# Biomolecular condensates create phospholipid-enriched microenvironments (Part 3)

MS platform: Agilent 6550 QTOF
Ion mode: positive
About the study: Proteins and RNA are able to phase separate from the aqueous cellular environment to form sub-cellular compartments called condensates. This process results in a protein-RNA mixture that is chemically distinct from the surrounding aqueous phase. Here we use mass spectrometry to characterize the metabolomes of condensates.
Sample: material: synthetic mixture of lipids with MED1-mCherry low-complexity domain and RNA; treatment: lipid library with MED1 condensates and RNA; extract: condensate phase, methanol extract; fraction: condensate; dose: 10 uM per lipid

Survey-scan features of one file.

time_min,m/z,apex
2.41,290.284,3.7e4
2.42,410.267,1.6e5
2.42,248.237,9.3e4
2.42,262.253,5.0e4
2.42,393.240,4.9e4
2.42,590.207,4.5e4
2.42,573.183,4.5e4
2.44,595.286,1.6e5
2.44,378.239,1.1e5
2.46,168.011,9.1e4
2.46,220.206,8.2e4
2.46,407.256,6.5e4
2.46,234.221,5.7e4
2.46,424.451,3.3e4
2.47,313.274,5.4e5
2.47,551.504,3.7e5
2.47,603.535,8.9e4
2.47,577.519,6.3e4
2.47,396.420,5.3e4
2.47,332.331,5.1e4
2.47,526.314,4.9e4
2.47,368.254,4.4e4
2.47,575.504,4.3e4
2.47,466.175,3.9e4
2.47,326.378,3.5e4
2.47,740.544,3.3e4
2.47,549.488,3.2e4
2.49,340.357,7.9e4
2.49,368.389,6.1e4
2.49,206.190,4.7e4
2.49,1167.581,3.7e4
2.50,573.304,4.2e5
2.50,312.326,8.9e4
2.50,192.174,3.9e4
2.50,250.144,3.2e4
2.52,284.295,8.5e4
2.52,242.284,4.8e4
2.54,350.059,4.3e5
2.54,219.174,2.2e5
2.54,262.180,5.9e4
2.54,163.075,4.5e4
2.54,256.264,3.6e4
2.54,196.046,3.3e4
2.56,266.212,2.6e5
2.56,380.015,3.2e4
2.57,279.206,2.2e5
2.57,348.043,9.4e4
2.57,254.175,5.9e4
2.59,295.207,9.7e4
2.59,130.159,5.4e4
2.59,282.207,5.1e4
2.60,277.192,3.9e6
2.60,170.118,1.9e5
2.60,275.176,7.3e4
2.60,292.115,4.2e4
2.62,198.149,7.7e4
2.62,123.080,6.0e4
2.62,132.066,5.7e4
2.64,555.295,3.6e6
2.64,537.283,2.0e5
2.65,1145.600,1.2e5
2.65,557.097,5.1e4
2.69,293.100,1.6e7
2.69,160.061,1.4e5
2.74,860.667,1.3e5
2.74,164.037,5.5e4
2.74,100.039,4.7e4
2.74,307.114,4.4e4
2.77,176.092,5.3e4
2.80,158.082,4.0e4
2.82,195.123,2.3e5
2.82,832.636,6.7e4
2.87,420.333,5.5e4
2.89,259.130,7.3e4
2.94,131.082,6.2e4
2.94,260.166,4.9e4
2.95,295.104,3.2e5
2.95,189.088,1.7e5
2.95,790.590,1.5e5
2.95,331.260,6.1e4
2.95,220.171,3.6e4
2.98,209.124,3.1e4
3.00,170.124,7.4e4
3.00,238.146,3.3e4
3.02,293.173,1.3e6
3.02,294.210,2.1e5
3.02,294.184,1.9e5
3.02,311.209,8.1e4
3.02,331.262,6.1e4
3.02,292.191,3.9e4
3.02,238.122,3.2e4
3.03,904.694,1.6e5
3.03,260.172,4.9e4
3.03,307.115,3.5e4
3.08,139.056,4.5e4
3.13,266.218,6.7e4
3.15,876.663,7.0e4
3.17,223.206,3.2e4
3.28,261.133,3.2e4
3.32,239.151,3.9e5
3.32,256.178,1.2e5
3.32,245.114,1.0e5
3.33,834.616,1.1e5
3.33,170.118,6.6e4
3.38,268.105,3.4e4
3.40,948.720,1.5e5
3.40,295.147,4.3e4
3.55,920.688,6.7e4
3.56,60.044,3.1e4
3.66,159.077,1.4e5
3.66,220.172,3.5e4
3.71,247.093,5.1e4
3.75,131.082,1.1e5
3.75,129.066,3.9e4
3.76,878.642,7.3e4
3.78,187.072,1.7e5
3.78,143.082,9.0e4
3.79,189.088,3.0e5
3.79,227.176,1.2e5
3.81,300.202,3.1e5
3.81,283.176,2.1e5
3.81,879.645,3.7e4
3.88,992.746,1.3e5
4.03,964.715,5.6e4
4.11,260.166,4.9e4
4.22,294.191,1.8e5
4.31,294.205,1.8e5
4.33,922.668,4.8e4
4.46,1036.772,1.1e5
4.46,527.404,4.6e4
4.49,344.229,4.1e5
4.51,327.202,8.2e4
4.67,1008.741,4.7e4
4.71,930.191,1.5e5
4.71,266.212,8.5e4
4.77,294.191,1.8e5
4.77,198.149,3.2e4
4.94,638.102,4.0e4
5.07,966.694,3.4e4
5.10,294.205,1.6e5
5.13,1080.798,1.1e5
5.13,549.417,7.8e4
5.22,346.010,3.3e4
5.23,340.260,5.8e4
5.25,388.255,4.3e5
5.28,294.205,1.5e5
5.35,1052.766,5.4e4
5.35,535.401,3.8e4
5.40,716.523,3.4e4
5.50,498.283,2.4e5
5.67,571.431,1.4e5
5.67,1124.825,1.3e5
5.76,292.114,6.8e4
5.81,557.415,7.0e4
5.81,1096.793,5.9e4
5.88,432.281,3.8e5
6.01,294.203,5.5e4
6.04,593.444,2.1e5
6.06,1168.850,1.1e5
6.08,219.174,5.1e4
6.08,208.170,4.0e4
6.19,579.428,9.1e4
6.19,1140.818,5.1e4
6.39,476.308,3.5e5
6.41,615.457,2.6e5
6.41,1212.876,8.7e4
6.54,1184.845,4.1e4
6.57,601.441,1.2e5
6.61,453.344,2.2e5
6.61,279.205,9.0e4
6.66,294.209,1.1e5
6.74,637.470,2.9e5
6.74,1256.902,6.4e4
6.87,623.454,1.2e5
6.89,520.334,2.7e5
6.89,295.203,1.1e5
6.91,608.429,3.2e4
7.00,293.100,1.7e7
7.00,160.061,1.7e5
7.04,659.483,2.4e5
7.04,1300.928,4.3e4
7.10,277.192,2.1e6
7.10,275.176,4.9e4
7.10,296.106,3.6e4
7.15,921.243,5.7e4
7.19,645.467,1.0e5
7.19,317.057,3.7e4
7.32,681.496,2.6e5
7.32,564.360,2.3e5
7.32,454.293,7.7e4
7.32,746.383,3.5e4
7.33,331.259,5.4e4
7.47,667.480,1.1e5
7.50,166.087,4.6e4
7.57,235.180,5.1e4
7.58,235.093,3.1e5
7.58,703.510,2.2e5
7.63,236.096,3.2e4
7.65,371.076,1.1e5
7.72,689.494,8.7e4
7.72,566.428,5.8e4
7.73,608.386,1.9e5
7.73,132.066,6.4e4
7.75,427.390,1.9e5
7.80,335.074,5.2e4
7.80,188.091,3.2e4
7.82,468.309,6.3e4
7.83,725.523,1.6e5
7.88,194.103,3.6e5
7.88,138.091,5.2e4
7.90,399.359,2.5e5
7.96,132.102,9.8e4
7.96,711.507,6.8e4
7.96,424.270,3.6e4
8.00,127.073,1.3e5
8.03,116.107,3.6e4
8.06,371.327,4.4e5
8.08,747.535,1.0e5
8.08,557.097,4.6e4
8.10,130.050,4.9e4
8.11,190.071,1.5e5
8.13,176.055,2.4e5
8.13,102.055,4.0e4
8.15,652.412,1.5e5
8.16,294.193,1.9e5
8.16,629.153,3.6e4
8.18,230.064,3.4e4
8.20,733.520,4.0e4
8.21,331.054,3.5e4
8.24,237.112,1.9e5
8.26,622.445,4.3e4
8.26,295.148,3.5e4
8.28,343.296,5.0e5
8.29,221.118,8.0e4
8.31,769.549,5.9e4
8.31,346.010,3.4e4
8.33,315.081,2.1e6
8.33,321.130,2.7e5
8.34,223.206,3.3e4
8.36,251.237,5.3e4
8.36,332.184,4.7e4
8.38,790.633,8.6e4
8.43,1048.642,4.0e4
8.46,274.104,4.8e4
8.46,482.324,4.6e4
8.48,734.572,3.7e6
8.48,812.548,5.1e5
8.53,696.438,1.0e5
8.56,178.071,6.0e4
8.58,294.206,1.9e5
8.58,180.087,1.7e5
8.58,351.228,7.6e4
8.58,311.200,6.2e4
8.58,791.562,3.9e4
8.59,310.202,2.8e5
8.59,59.060,7.1e4
8.59,325.202,5.0e4
8.59,678.507,3.9e4
8.59,238.144,3.6e4
8.59,292.191,3.4e4
8.59,266.212,3.4e4
8.61,368.255,4.4e4
8.62,118.086,7.0e4
8.62,728.454,4.3e4
8.64,700.423,7.6e5
8.64,650.477,3.7e5
8.77,622.447,1.3e7
8.82,1243.884,1.9e6
8.97,680.498,7.5e4
8.97,1131.755,5.5e4
9.01,644.427,8.4e4
9.02,510.320,3.5e5
9.04,357.009,4.4e4
9.06,355.012,7.7e4
9.11,700.424,1.1e6
9.14,187.072,4.0e4
9.15,349.018,4.9e5
9.17,321.130,3.6e5
9.17,220.146,4.1e4
9.17,238.152,3.9e4
9.17,697.028,3.8e4
9.20,293.176,4.3e5
9.20,294.206,1.5e5
9.20,221.117,7.1e4
9.20,311.201,5.1e4
9.20,266.212,3.2e4
9.22,293.099,1.6e6
9.22,538.352,7.4e5
9.22,310.202,2.2e5
9.22,237.112,1.4e5
9.22,59.060,1.3e5
9.22,616.328,1.3e5
9.22,325.202,4.8e4
9.22,773.587,4.4e4
9.22,277.182,3.9e4
9.22,784.490,3.6e4
9.24,315.080,1.4e5
9.24,351.228,1.3e5
9.24,368.255,9.6e4
9.24,251.237,4.8e4
9.24,134.045,3.8e4
9.24,118.086,3.5e4
9.25,210.136,2.8e5
9.25,132.066,1.5e5
9.25,118.050,7.0e4
9.25,173.092,4.1e4
9.25,138.092,3.9e4
9.25,412.282,3.7e4
9.25,159.077,3.3e4
9.27,524.336,1.0e5
9.27,164.092,5.1e4
9.27,519.489,4.4e4
9.30,588.298,9.7e5
9.30,858.330,3.3e4
9.32,1131.755,8.5e4
9.32,290.270,4.0e4
9.34,532.302,1.4e5
9.42,1019.633,3.4e6
9.44,510.322,1.7e7
9.45,184.073,3.8e4
9.57,568.373,1.9e5
9.57,838.408,1.3e5
9.60,588.298,8.1e5
9.60,263.088,4.9e5
9.63,261.109,3.4e4
9.65,390.358,5.6e4
9.65,203.103,4.7e4
9.67,307.115,1.0e7
9.67,329.097,1.2e6
9.67,249.109,2.9e5
9.67,622.445,1.9e5
9.67,824.393,4.9e4
9.67,360.363,4.5e4
9.68,205.082,9.8e4
9.68,310.202,6.5e4
9.68,385.091,5.8e4
9.68,174.076,5.2e4
9.68,221.117,4.3e4
9.70,293.100,1.8e6
9.70,315.081,2.9e5
9.70,321.130,1.8e5
9.70,132.066,4.2e4
9.72,293.175,2.4e5
9.72,127.050,1.5e5
9.72,351.228,1.5e5
9.72,294.206,7.1e4
9.72,237.112,6.9e4
9.72,138.092,4.2e4
9.72,312.326,3.5e4
9.73,203.067,6.1e4
9.73,124.086,4.5e4
9.75,134.060,4.7e4
9.77,332.332,1.9e5
9.77,284.295,3.2e4
9.78,314.097,1.0e6
9.78,423.431,5.2e4
9.80,160.061,5.5e4
9.80,159.076,3.8e4
9.80,246.109,3.5e4
9.80,370.092,3.2e4
9.82,292.115,1.0e7
9.82,350.168,7.7e4
9.82,188.103,6.1e4
9.85,189.087,8.7e4
9.87,217.083,7.9e5
9.87,356.352,4.1e4
9.88,395.400,7.8e4
9.92,574.318,6.4e5
9.92,809.429,3.6e4
9.93,295.202,3.8e5
9.93,304.300,5.7e4
9.95,345.037,4.0e4
9.96,266.212,8.6e4
10.00,524.372,1.4e5
10.00,309.094,1.0e5
10.00,346.021,3.2e4
10.02,59.060,1.7e5
10.02,368.255,1.6e5
10.02,219.175,1.5e5
10.02,365.167,1.3e5
10.02,316.321,9.0e4
10.02,412.282,7.8e4
10.02,118.086,3.2e4
10.03,186.222,6.7e4
10.03,400.378,3.1e4
10.05,302.306,1.0e5
10.05,230.248,4.5e4
10.06,824.428,3.7e4
10.08,288.290,1.4e5
10.08,279.207,1.2e5
10.10,274.275,1.0e5
10.10,518.323,7.3e4
10.11,554.395,8.8e5
10.18,991.675,3.4e6
10.18,1487.003,3.5e4
10.23,496.343,1.7e7
10.26,155.082,5.2e4
10.28,574.318,4.3e5
10.30,344.213,1.9e5
10.30,295.202,1.4e5
